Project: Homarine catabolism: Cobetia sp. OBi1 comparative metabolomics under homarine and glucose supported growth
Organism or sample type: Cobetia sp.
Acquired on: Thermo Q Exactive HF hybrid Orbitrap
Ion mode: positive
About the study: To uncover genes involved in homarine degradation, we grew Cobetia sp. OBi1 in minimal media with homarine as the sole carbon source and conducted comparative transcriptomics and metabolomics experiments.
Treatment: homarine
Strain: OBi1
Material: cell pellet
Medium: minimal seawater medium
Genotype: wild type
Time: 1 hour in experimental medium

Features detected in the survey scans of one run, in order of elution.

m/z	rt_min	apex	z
79.990	10.59	9.2e3	-
261.059	10.62	1.3e4	-
563.032	10.62	1.2e4	-
106.046	10.62	9.2e3	-
140.021	10.62	9.0e3	-
122.081	10.62	8.5e3	-
329.025	10.63	4.6e4	-
230.248	10.63	4.2e4	-
246.243	10.63	2.8e4	-
336.327	10.63	2.4e4	-
275.278	10.63	2.2e4	-
374.100	10.63	2.1e4	-
383.400	10.63	1.7e4	-
432.239	10.63	1.6e4	-
524.139	10.63	1.4e4	-
721.507	10.63	1.0e4	-
272.259	10.63	8.4e3	-
147.978	10.63	8.0e3	-
341.104	10.65	6.3e4	-
149.014	10.65	4.0e4	-
603.113	10.65	3.4e4	-
158.071	10.65	1.9e4	-
541.050	10.65	1.5e4	-
456.027	10.65	1.2e4	-
288.069	10.65	1.1e4	-
107.046	10.65	8.0e3	-
165.071	10.65	7.8e3	-
339.140	10.67	4.4e4	-
269.035	10.67	3.7e4	-
135.077	10.67	2.6e4	-
597.104	10.67	2.4e4	-
849.204	10.67	2.1e4	-
171.051	10.67	1.6e4	-
429.016	10.67	1.5e4	-
310.044	10.67	1.4e4	-
312.117	10.67	1.3e4	-
168.033	10.67	1.3e4	-
353.121	10.67	1.2e4	-
156.150	10.67	1.2e4	-
150.113	10.67	8.7e3	-
186.197	10.67	8.6e3	-
473.265	10.67	8.5e3	-
176.103	10.67	8.3e3	-
263.070	10.68	5.5e4	-
473.020	10.68	1.8e4	-
638.128	10.68	1.6e4	-
198.149	10.68	7.8e3	-
385.020	10.70	2.8e4	-
343.055	10.70	2.3e4	-
439.131	10.70	1.5e4	-
741.099	10.70	1.4e4	-
291.272	10.70	1.0e4	-
189.020	10.70	1.0e4	-
248.077	10.70	9.8e3	-
175.091	10.70	9.5e3	-
352.118	10.72	7.9e4	-
96.056	10.72	5.4e4	-
97.051	10.72	1.5e4	-
120.091	10.72	1.5e4	-
154.134	10.72	1.2e4	-
117.139	10.72	9.8e3	-
85.040	10.72	9.2e3	-
89.080	10.73	5.4e4	-
106.053	10.73	3.7e4	-
120.056	10.73	3.1e4	-
85.051	10.73	2.6e4	-
191.111	10.73	2.0e4	-
92.068	10.73	1.8e4	-
566.138	10.73	1.5e4	-
193.134	10.73	1.5e4	-
619.115	10.73	1.2e4	-
256.264	10.73	1.0e4	-
132.066	10.75	7.4e4	-
567.135	10.75	5.4e4	-
373.154	10.75	2.7e4	-
133.064	10.75	2.1e4	-
132.965	10.75	2.1e4	-
658.168	10.75	1.4e4	-
199.181	10.75	1.2e4	-
116.127	10.75	1.1e4	-
171.138	10.75	8.7e3	-
399.161	10.76	7.6e4	1
332.083	10.76	4.5e4	-
87.045	10.76	2.3e4	-
71.050	10.76	2.2e4	-
270.148	10.76	1.9e4	-
122.072	10.76	1.9e4	-
133.134	10.76	1.9e4	-
213.094	10.76	1.4e4	-
122.060	10.76	1.4e4	-
175.054	10.76	1.2e4	-
126.055	10.78	7.5e4	-
81.034	10.78	5.8e4	-
287.371	10.78	3.1e4	-
284.864	10.78	3.0e4	-
212.074	10.78	2.7e4	-
223.977	10.78	2.3e4	-
67.042	10.78	2.1e4	-
195.088	10.78	1.7e4	-
202.180	10.78	1.5e4	-
